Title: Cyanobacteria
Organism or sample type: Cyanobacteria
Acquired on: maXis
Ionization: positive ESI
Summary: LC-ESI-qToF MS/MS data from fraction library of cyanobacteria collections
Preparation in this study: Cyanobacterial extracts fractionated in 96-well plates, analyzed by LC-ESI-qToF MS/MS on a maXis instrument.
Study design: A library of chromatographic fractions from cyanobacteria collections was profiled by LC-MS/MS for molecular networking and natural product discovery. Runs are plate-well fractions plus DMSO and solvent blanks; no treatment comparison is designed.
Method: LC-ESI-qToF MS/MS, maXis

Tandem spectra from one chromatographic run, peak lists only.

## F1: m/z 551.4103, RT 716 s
1. 129.9842 (27)
2. 158.9626 (23)
3. 195.1787 (28)
4. 243.9825 (23)
5. 250.2513 (25)
6. 263.1600 (32)
7. 282.3129 (60)
8. 333.1969 (28)
9. 418.9264 (23)
10. 425.2242 (26)
11. 464.5128 (22)
12. 474.2224 (24)
13. 480.4396 (23)
14. 480.9850 (27)
15. 481.2590 (100)
16. 482.2585 (64)
17. 483.5318 (25)
18. 485.3636 (29)
19. 503.2302 (23)
20. 509.5563 (25)
21. 518.3392 (25)
22. 531.5107 (24)
23. 534.5844 (23)
24. 544.8336 (23)
25. 547.3820 (28)
26. 549.2952 (38)
27. 549.3859 (24)
28. 549.8618 (24)

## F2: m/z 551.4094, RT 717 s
1. 122.0990 (43)
2. 135.0050 (54)
3. 150.1305 (54)
4. 158.9639 (44)
5. 161.0179 (49)
6. 169.0833 (62)
7. 248.2531 (64)
8. 254.2707 (67)
9. 256.2682 (50)
10. 270.2968 (52)
11. 282.1664 (47)
12. 299.3616 (64)
13. 301.3481 (43)
14. 348.7281 (58)
15. 351.9500 (46)
16. 379.9088 (43)
17. 420.2162 (49)
18. 462.2346 (43)
19. 465.2686 (54)
20. 481.2620 (100)
21. 482.2625 (71)
22. 519.3041 (47)
23. 522.5839 (52)
24. 530.4972 (80)
25. 531.5381 (52)
26. 548.4285 (44)
27. 548.8682 (46)
28. 549.3483 (70)

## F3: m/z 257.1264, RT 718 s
1. 95.0908 (93)
2. 120.9885 (78)
3. 218.1621 (62)
4. 238.2167 (67)
5. 239.1500 (100)
6. 240.1464 (65)

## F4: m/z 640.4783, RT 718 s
1. 109.0869 (66)
2. 123.1211 (48)
3. 125.1053 (49)
4. 150.1245 (54)
5. 158.9724 (59)
6. 159.9641 (69)
7. 173.1179 (59)
8. 200.1024 (56)
9. 226.9504 (68)
10. 265.9601 (50)
11. 283.2906 (54)
12. 284.2628 (49)
13. 294.2773 (54)
14. 300.9682 (59)
15. 321.8600 (65)
16. 425.2200 (54)
17. 497.2772 (65)
18. 504.9437 (55)
19. 511.5546 (59)
20. 569.3162 (100)
21. 577.5129 (54)
22. 585.4594 (67)
23. 601.7887 (51)
24. 610.8976 (72)
25. 637.4440 (50)
26. 637.4904 (85)
27. 638.4129 (50)
28. 638.5995 (82)

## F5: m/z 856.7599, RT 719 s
1. 119.0049 (60)
2. 134.0979 (50)
3. 135.0814 (50)
4. 201.1482 (48)
5. 206.0833 (51)
6. 226.9521 (89)
7. 265.9631 (55)
8. 335.1906 (49)
9. 402.9504 (52)
10. 416.2892 (51)
11. 430.9117 (50)
12. 434.2818 (49)
13. 441.2967 (100)
14. 469.9249 (46)
15. 494.5698 (46)
16. 499.3476 (96)
17. 503.3712 (47)
18. 559.4789 (50)
19. 641.4816 (50)
20. 745.5430 (59)
21. 753.5814 (98)
22. 758.4871 (47)
23. 785.5258 (52)
24. 788.2702 (47)
25. 837.6793 (48)
26. 853.5025 (53)
27. 853.6543 (94)
28. 853.8156 (51)

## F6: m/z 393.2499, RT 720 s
1. 135.0025 (46)
2. 149.0182 (44)
3. 158.9602 (51)
4. 166.0820 (41)
5. 188.0307 (42)
6. 189.0882 (39)
7. 210.9248 (46)
8. 216.0683 (61)
9. 226.9483 (79)
10. 243.1033 (49)
11. 254.8715 (39)
12. 294.2122 (51)
13. 350.2829 (50)
14. 350.9685 (43)
15. 351.1736 (46)
16. 390.1898 (44)
17. 390.2470 (100)
18. 391.1551 (68)
19. 391.1929 (43)

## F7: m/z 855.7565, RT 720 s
1. 150.1314 (41)
2. 158.9644 (48)
3. 191.1021 (38)
4. 226.9500 (100)
5. 227.9483 (40)
6. 237.1427 (40)
7. 266.9730 (37)
8. 279.1890 (36)
9. 288.1172 (37)
10. 296.2261 (38)
11. 311.9218 (47)
12. 313.2710 (41)
13. 362.9258 (61)
14. 379.9163 (36)
15. 441.2933 (46)
16. 469.9501 (41)
17. 485.3806 (37)
18. 503.3347 (58)
19. 654.8554 (43)
20. 711.5653 (36)
21. 753.5732 (59)
22. 755.5897 (36)
23. 837.6547 (71)
24. 839.6606 (36)
25. 853.5997 (39)
26. 853.6406 (37)
27. 853.8419 (81)
28. 855.7693 (94)

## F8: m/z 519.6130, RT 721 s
1. 141.1287 (31)
2. 158.9613 (28)
3. 171.0633 (36)
4. 214.0256 (37)
5. 214.9874 (32)
6. 240.2695 (30)
7. 268.2957 (40)
8. 270.3121 (100)
9. 270.9873 (34)
10. 271.3228 (53)
11. 282.3065 (31)
12. 298.3397 (30)
13. 301.2097 (34)
14. 318.0546 (30)
15. 383.0062 (27)
16. 385.9404 (36)
17. 388.4622 (37)
18. 411.2934 (37)
19. 447.3558 (29)
20. 450.2859 (31)
21. 453.2339 (32)
22. 485.2930 (38)
23. 505.3324 (29)
24. 516.5027 (48)
25. 517.2159 (59)
26. 517.2572 (33)
27. 517.3723 (69)
28. 517.4081 (53)

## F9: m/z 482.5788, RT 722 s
1. 170.0856 (32)
2. 171.0576 (29)
3. 189.0248 (33)
4. 210.9965 (27)
5. 226.2444 (26)
6. 226.9514 (34)
7. 240.2813 (40)
8. 254.2873 (36)
9. 279.1351 (36)
10. 281.9463 (28)
11. 300.2531 (26)
12. 303.1358 (47)
13. 412.9447 (38)
14. 414.2114 (31)
15. 415.2002 (43)
16. 415.2610 (33)
17. 441.2940 (100)
18. 441.7995 (26)
19. 442.2681 (41)
20. 442.3123 (23)
21. 443.3025 (22)
22. 466.5214 (28)
23. 475.3005 (40)
24. 479.2610 (27)
25. 479.3351 (33)
26. 480.2391 (22)
27. 480.5135 (76)

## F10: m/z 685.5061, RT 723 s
1. 122.1005 (10)
2. 135.1202 (11)
3. 150.1228 (10)
4. 152.1337 (8)
5. 191.0302 (10)
6. 226.9528 (25)
7. 228.1191 (8)
8. 243.9506 (11)
9. 291.2393 (9)
10. 343.1310 (10)
11. 344.9248 (8)
12. 373.3352 (14)
13. 381.0878 (12)
14. 387.2896 (9)
15. 465.2330 (11)
16. 480.4949 (10)
17. 515.2569 (9)
18. 547.9719 (10)
19. 590.3697 (10)
20. 622.5224 (9)
21. 640.9350 (10)
22. 665.3351 (9)
23. 681.5710 (8)
24. 681.8776 (10)
25. 682.7329 (9)
26. 683.4339 (100)
27. 683.5698 (18)
28. 683.6390 (9)

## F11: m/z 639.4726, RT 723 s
1. 111.1330 (65)
2. 129.9838 (49)
3. 156.0763 (47)
4. 158.9685 (57)
5. 165.0089 (47)
6. 196.1078 (48)
7. 226.9461 (80)
8. 227.9545 (78)
9. 238.1730 (70)
10. 240.2228 (53)
11. 258.1697 (69)
12. 282.3162 (70)
13. 283.2680 (100)
14. 296.3009 (48)
15. 300.9709 (47)
16. 312.2920 (45)
17. 367.2044 (57)
18. 379.2750 (45)
19. 387.1607 (57)
20. 430.9088 (47)
21. 456.8327 (45)
22. 544.3630 (45)
23. 569.3125 (99)
24. 570.3275 (45)
25. 601.3495 (51)
26. 635.4285 (52)
27. 635.9069 (56)
28. 636.6799 (49)

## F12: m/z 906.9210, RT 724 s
1. 133.0854 (14)
2. 147.0881 (13)
3. 158.9647 (21)
4. 180.0747 (12)
5. 226.9509 (100)
6. 262.1401 (12)
7. 265.9655 (19)
8. 267.0245 (12)
9. 273.1663 (13)
10. 284.2663 (12)
11. 294.9545 (12)
12. 316.1652 (13)
13. 341.2021 (18)
14. 362.9298 (18)
15. 430.9086 (16)
16. 498.8963 (14)
17. 505.2306 (21)
18. 521.2432 (15)
19. 556.2527 (12)
20. 563.2568 (14)
21. 566.8917 (20)
22. 592.8334 (13)
23. 634.8775 (19)
24. 702.8536 (32)
25. 770.8381 (20)
26. 902.5962 (15)
27. 903.5695 (80)
28. 904.5699 (54)
